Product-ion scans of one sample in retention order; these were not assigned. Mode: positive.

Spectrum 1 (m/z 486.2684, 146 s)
mz|relative abundance
155.0819|100
127.0869|83
380.2295|61
244.1296|48
283.1771|47
126.0553|25
129.1024|24
195.1135|21
252.1347|19
186.1243|19
70.0653|18
477.2818|18
381.2325|15
98.0603|13

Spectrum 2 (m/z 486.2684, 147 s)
mz|relative abundance
127.0868|100
155.0818|98
380.2294|59
244.1295|55
283.1769|51
129.1024|31
126.0551|31
70.0651|31
186.1242|25
195.1133|22
98.0602|17
252.1347|17
381.2323|14
477.2813|14

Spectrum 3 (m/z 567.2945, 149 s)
mz|relative abundance
155.0818|100
127.0870|84
244.1304|81
205.0973|60
253.1185|58
380.2307|42
233.0925|41
126.0553|39
235.1085|37
195.1135|29
283.1773|29
263.1031|27
70.0649|27
252.1337|27

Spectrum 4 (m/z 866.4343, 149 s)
mz|relative abundance
866.4346|100
759.3517|23
760.3540|10
155.0823|8
127.0871|8
731.3551|5
779.4125|4
856.4032|4
858.4246|3
857.9204|3
508.2517|3
582.2956|3
244.1291|3
742.3246|3

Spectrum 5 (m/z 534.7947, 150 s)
mz|relative abundance
155.0818|100
127.0869|74
380.2295|50
244.1298|36
283.1771|32
126.0552|27
195.1133|25
252.1346|23
477.2817|19
70.0652|17
526.2975|15
129.1024|14
98.0602|13
167.1183|13

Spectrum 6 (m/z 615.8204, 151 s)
mz|relative abundance
155.0818|100
127.0869|63
244.1298|47
252.1349|36
253.1192|32
126.0552|31
205.0977|27
380.2298|25
235.1077|23
195.1135|23
233.0928|20
349.1872|19
263.1030|19
70.0651|16

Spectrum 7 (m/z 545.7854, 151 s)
mz|relative abundance
155.0820|100
127.0868|92
545.7839|20
244.1290|20
70.0653|18
252.1342|18
147.0766|12
126.0551|11
468.7488|10
156.0854|10
469.2495|8
420.2246|8
349.1886|7
371.6973|7

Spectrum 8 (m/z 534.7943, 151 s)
mz|relative abundance
155.0817|100
127.0868|78
380.2294|51
244.1297|37
283.1769|33
126.0552|29
195.1132|25
252.1345|23
70.0651|18
477.2813|18
129.1024|16
526.2973|15
98.0601|15
167.1181|13

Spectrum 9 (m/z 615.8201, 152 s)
mz|relative abundance
155.0814|100
244.1293|72
127.0869|62
252.1353|40
253.1192|39
205.0978|37
126.0553|36
235.1080|35
380.2288|35
263.1035|33
195.1135|30
233.0917|28
477.2811|20
349.1860|18

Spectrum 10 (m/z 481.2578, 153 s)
mz|relative abundance
127.0868|100
380.2293|86
155.0816|82
244.1292|65
283.1767|63
129.1022|39
70.0651|36
186.1236|30
381.2327|20
157.0972|19
167.0821|19
147.0763|18
252.1343|17
185.0923|16

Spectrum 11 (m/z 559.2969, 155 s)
mz|relative abundance
244.1291|100
155.0814|91
127.0869|71
380.2284|60
219.1131|55
235.0826|43
283.1766|42
247.1075|42
126.0551|32
207.0879|30
195.1127|28
70.0649|27
147.0766|26
252.1342|25

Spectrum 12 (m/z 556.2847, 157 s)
mz|relative abundance
266.1138|100
244.1295|51
508.2866|35
226.1191|29
411.2348|26
70.0652|24
183.0769|19
335.1713|18
129.1024|16
376.2077|14
267.1168|13
363.1658|13
147.0768|12
238.1189|11

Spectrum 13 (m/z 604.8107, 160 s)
mz|relative abundance
244.1291|100
155.0819|65
235.0830|55
380.2281|49
127.0870|40
207.0872|32
283.1774|30
195.1131|30
219.1130|29
477.2828|26
70.0652|25
332.1358|22
126.0549|21
247.1086|20

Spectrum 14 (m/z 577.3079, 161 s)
mz|relative abundance
155.0819|100
127.0867|75
252.1348|26
500.2712|25
403.2192|24
70.0652|17
500.7717|16
126.0548|15
451.7457|15
195.1136|14
213.1235|13
403.7215|12
226.1191|10
349.1880|10

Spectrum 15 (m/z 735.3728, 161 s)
mz|relative abundance
127.0867|100
155.0816|71
735.3695|57
466.2763|35
110.0710|34
727.3757|30
213.1243|29
605.2798|27
70.0651|24
226.1191|24
126.0555|20
577.2786|20
195.1126|18
727.7137|16

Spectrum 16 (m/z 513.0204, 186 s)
mz|relative abundance
256.0161|100
258.0132|54
257.0183|11
260.0102|7
259.0160|6

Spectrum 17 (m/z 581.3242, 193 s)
mz|relative abundance
279.1350|100
309.6911|37
261.1645|34
327.2159|32
310.1913|19
280.1384|17
214.1310|14
358.2172|14
70.0654|12
247.1673|11
213.1395|10
197.1045|9
195.1135|8
299.2207|8

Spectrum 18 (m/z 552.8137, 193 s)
mz|relative abundance
279.1351|100
184.1272|56
270.1938|34
281.1802|25
280.1383|20
233.1551|16
70.0655|15
529.3162|12
170.1301|11
195.1144|11
367.2451|11
242.1983|10
329.7050|8
225.1712|7

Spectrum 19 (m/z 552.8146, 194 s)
mz|relative abundance
279.1345|100
184.1269|63
270.1931|40
281.1800|26
280.1371|20
70.0657|19
529.3130|18
170.1299|14
329.7069|14
233.1546|13
367.2453|11
242.1990|11
335.2077|11
225.1724|9

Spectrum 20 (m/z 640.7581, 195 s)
mz|relative abundance
136.0761|100
248.0883|35
133.0613|31
231.0630|22
279.0980|15
249.1607|12
137.0791|12
251.1041|10
213.0505|8
411.1524|7
365.1470|7
145.0623|6
336.1194|6
250.1196|6

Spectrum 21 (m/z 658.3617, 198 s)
mz|relative abundance
279.1350|100
338.2017|38
386.7272|36
387.2284|19
435.2548|18
280.1387|18
338.7028|17
368.2051|16
324.2046|15
544.2787|12
330.1856|12
70.0655|11
481.2887|11
453.2940|10

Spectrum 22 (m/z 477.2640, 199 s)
mz|relative abundance
474.2452|100
229.1553|76
446.2519|68
70.0652|48
197.1045|26
391.2352|26
195.1139|23
212.1397|22
475.2479|22
429.2289|20
155.0848|18
279.1339|17
447.2542|17
169.1328|15

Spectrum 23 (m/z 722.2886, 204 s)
mz|relative abundance
136.0762|100
248.0886|49
133.0612|43
231.0626|37
279.0991|26
336.1212|22
411.1518|20
251.1035|18
230.0792|16
213.0525|14
137.0793|12
249.1605|11
221.0928|10
393.1415|10

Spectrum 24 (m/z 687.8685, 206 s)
mz|relative abundance
687.8677|100
480.2833|16
229.1559|16
618.3138|7
631.3260|7
481.2878|6
383.2292|6
631.8304|6
434.2338|5
496.7583|5
268.1411|4
70.0648|4
155.0829|3
434.7328|3

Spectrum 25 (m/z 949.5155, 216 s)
mz|relative abundance
632.3401|100
438.2358|46
949.5125|39
535.2884|38
633.3445|31
341.1839|23
536.2917|13
779.4070|12
439.2382|12
512.2864|11
609.3369|10
634.3431|8
244.1316|7
780.4113|7

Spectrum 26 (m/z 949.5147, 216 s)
mz|relative abundance
632.3399|100
438.2360|51
535.2889|43
949.5115|39
633.3441|34
341.1828|19
439.2372|13
779.4108|10
536.2910|10
512.2874|9
609.3421|8
415.2348|7
634.3450|7
244.1293|7

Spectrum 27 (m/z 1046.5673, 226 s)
mz|relative abundance
729.3934|100
1046.5668|88
535.2885|49
730.3961|43
632.3410|39
438.2361|20
536.2909|15
876.4615|13
633.3432|13
609.3404|11
731.3976|10
512.2876|9
877.4609|7
931.5042|6

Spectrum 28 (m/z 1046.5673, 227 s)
mz|relative abundance
729.3922|100
1046.5656|78
535.2881|60
730.3958|43
632.3406|42
438.2362|26
536.2913|16
633.3429|16
876.4606|13
609.3405|11
512.2879|11
731.3978|10
341.1840|8
439.2385|6

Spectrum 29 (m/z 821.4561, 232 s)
mz|relative abundance
504.2823|100
407.2294|49
310.1783|39
505.2844|30
213.1243|18
408.2343|18
821.4567|12
195.1143|10
651.3469|9
311.1823|8
512.2849|7
318.1801|7
513.2897|6
415.2330|5

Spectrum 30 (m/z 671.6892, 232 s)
mz|relative abundance
263.1400|100
573.7965|20
323.1731|20
664.8644|17
665.3668|16
264.1447|14
212.1400|12
70.0650|12
574.2974|11
226.1193|9
585.3041|8
665.8655|7
295.1785|7
252.1354|5

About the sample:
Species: Homo sapiens
MS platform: maXis
Run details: time: time point 9; material: saliva; method: Vials; treatment: after tooth brushing; extract: methanol
Title: SEED - Saliva Metabolomics
Accession: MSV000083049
